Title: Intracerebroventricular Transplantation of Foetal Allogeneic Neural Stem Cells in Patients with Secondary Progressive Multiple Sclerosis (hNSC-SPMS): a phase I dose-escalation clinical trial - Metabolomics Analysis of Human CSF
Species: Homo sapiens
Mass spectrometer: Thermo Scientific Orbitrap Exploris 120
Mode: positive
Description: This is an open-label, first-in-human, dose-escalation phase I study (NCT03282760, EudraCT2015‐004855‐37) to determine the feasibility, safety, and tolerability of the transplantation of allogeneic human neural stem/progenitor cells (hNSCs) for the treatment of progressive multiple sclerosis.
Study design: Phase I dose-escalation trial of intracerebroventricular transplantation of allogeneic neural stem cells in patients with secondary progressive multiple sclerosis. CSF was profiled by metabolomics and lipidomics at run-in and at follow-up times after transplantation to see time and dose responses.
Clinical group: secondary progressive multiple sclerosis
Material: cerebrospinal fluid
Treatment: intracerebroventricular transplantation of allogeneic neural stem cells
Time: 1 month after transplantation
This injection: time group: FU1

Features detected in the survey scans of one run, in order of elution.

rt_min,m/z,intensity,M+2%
3.67,727.1446,7.2e4,-
3.67,816.5514,6.9e4,-
3.67,373.0804,5.5e4,-
3.68,297.0825,8.2e5,-
3.68,503.1079,5.0e5,-
3.68,389.1118,4.5e5,16
3.68,382.0445,2.5e5,-
3.68,359.0285,2.3e5,-
3.68,67.0416,7.9e4,-
3.68,761.2083,6.8e4,-
3.68,447.0996,5.3e4,-
3.68,299.0618,6.1e5,-
3.68,248.0589,4.6e5,-
3.68,429.0888,4.6e5,-
3.68,725.1635,4.3e5,41
3.68,373.0980,4.2e5,-
3.68,322.0777,4.2e5,-
3.68,807.2620,4.1e5,-
3.68,308.0257,3.8e5,-
3.68,797.1612,3.7e5,61
3.68,504.1077,2.8e5,-
3.68,849.1757,2.5e5,49
3.68,281.0514,2.1e5,-
3.68,917.1631,2.1e5,72
3.68,357.0668,2.0e5,-
3.68,593.1579,1.6e5,-
3.68,765.1592,1.5e5,-
3.68,190.0714,1.4e5,-
3.68,767.1625,1.3e5,-
3.68,299.0794,1.2e5,-
3.68,149.0449,1.1e5,-
3.68,249.0585,1.0e5,-
3.68,762.2114,8.4e4,-
3.68,301.0585,8.2e4,-
3.68,790.1404,6.9e4,-
3.68,188.0921,6.9e4,-
3.68,250.0558,6.7e4,-
3.68,521.1182,6.2e4,-
3.68,112.0181,5.7e4,-
3.68,268.9783,5.3e4,-
3.69,167.0554,1.4e5,-
3.69,224.0633,1.3e5,-
3.69,225.0605,1.1e5,-
3.70,372.1001,5.5e5,-
3.70,551.6323,2.8e5,-
3.70,356.0692,2.3e5,-
3.70,766.1656,1.7e5,-
3.70,505.1049,1.6e5,-
3.70,309.0251,1.1e5,-
3.70,747.1918,9.9e4,-
3.70,415.0368,9.4e4,-
3.70,523.1333,8.5e4,-
3.70,430.0888,1.4e5,-
3.70,551.1654,1.3e5,-
3.70,761.2391,9.7e4,-
3.70,80.0495,6.0e5,-
3.70,261.1309,8.0e4,-
3.70,237.0773,5.4e4,-
3.71,88.0758,8.3e4,-
3.71,124.0870,7.6e5,-
3.71,113.0711,6.6e5,-
3.71,87.0918,1.7e5,-
3.71,110.5218,8.3e4,-
3.71,165.1135,8.2e4,-
3.71,931.2270,5.9e4,-
3.72,597.1168,7.3e4,-
3.72,732.2241,6.8e4,-
3.73,747.1528,9.9e4,-
3.73,745.1545,1.0e5,-
3.73,746.1549,8.5e4,-
3.74,124.0871,4.0e5,-
3.74,765.1938,4.8e4,-
3.74,850.2514,5.1e4,-
3.74,926.2484,4.9e4,94
3.74,931.2031,6.8e4,80
3.74,573.2405,5.7e4,-
3.75,595.2226,8.1e5,21
3.75,590.2671,2.7e5,20
3.75,845.1132,4.9e4,-
3.75,103.9555,8.1e5,-
3.75,217.1046,6.9e4,-
3.75,391.1089,4.8e4,-
3.76,184.9855,1.0e5,-
3.76,105.0425,5.9e4,-
3.77,790.2485,7.7e5,53
3.77,795.2040,6.2e5,55
3.77,808.0764,4.9e5,24
3.77,707.1696,3.7e5,35
3.77,829.0595,1.4e5,-
3.77,293.2086,1.1e5,-
3.77,523.1151,1.1e5,-
3.77,840.0546,9.7e4,-
3.77,772.0773,9.3e4,-
3.77,367.2455,8.4e4,-
3.77,852.0548,5.7e4,-
3.77,792.5520,7.9e5,-
3.77,806.0609,6.8e5,-
3.77,805.0536,6.2e5,-
3.77,818.5670,5.1e5,-
3.77,781.0537,4.6e5,-
